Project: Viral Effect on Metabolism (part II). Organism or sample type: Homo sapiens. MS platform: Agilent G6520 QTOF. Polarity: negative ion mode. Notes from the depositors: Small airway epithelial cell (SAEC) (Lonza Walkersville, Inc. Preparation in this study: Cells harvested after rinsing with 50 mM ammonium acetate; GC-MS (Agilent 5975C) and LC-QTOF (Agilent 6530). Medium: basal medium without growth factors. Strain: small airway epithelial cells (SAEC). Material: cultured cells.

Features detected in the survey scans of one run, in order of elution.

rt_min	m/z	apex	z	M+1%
23.67	288.910	1.8e3	-	-
23.67	253.216	1.0e3	-	-
23.67	271.078	9.8e2	-	-
23.67	272.882	9.3e2	-	-
23.71	780.028	1.2e3	-	-
23.72	198.954	1.6e3	-	-
23.72	439.874	1.6e3	-	-
23.72	253.068	1.4e3	-	-
23.72	260.919	1.3e3	-	-
23.72	255.024	1.2e3	-	-
23.74	450.312	9.5e2	-	-
23.76	132.936	2.8e3	-	-
23.76	312.985	1.8e3	1	35
23.77	248.970	1.1e3	-	-
23.77	270.934	9.2e2	-	-
23.79	432.264	1.2e3	-	-
23.79	263.036	1.2e3	-	-
23.84	609.349	1.1e3	1	56
23.84	195.032	1.1e3	-	-
23.86	254.904	1.5e3	-	-
23.86	198.957	1.5e3	-	-
23.86	578.816	1.2e3	1	60
23.86	448.985	9.4e2	-	-
23.86	448.266	9.1e2	-	-
23.87	354.854	1.0e3	-	-
23.89	293.890	1.8e3	-	-
23.91	456.831	2.0e3	-	-
23.94	260.919	1.6e3	-	-
23.94	196.904	1.1e3	-	-
23.94	116.998	9.4e2	-	-
23.96	364.886	9.6e2	-	-
23.97	432.265	1.2e3	-	-
23.99	312.900	1.1e3	-	-
24.01	271.028	1.8e3	-	-
24.02	198.954	1.4e3	-	-
24.02	215.036	1.3e3	-	-
24.04	356.994	2.3e3	-	-
24.04	216.919	1.1e3	-	-
24.04	255.023	1.1e3	-	-
24.06	430.835	9.6e2	-	-
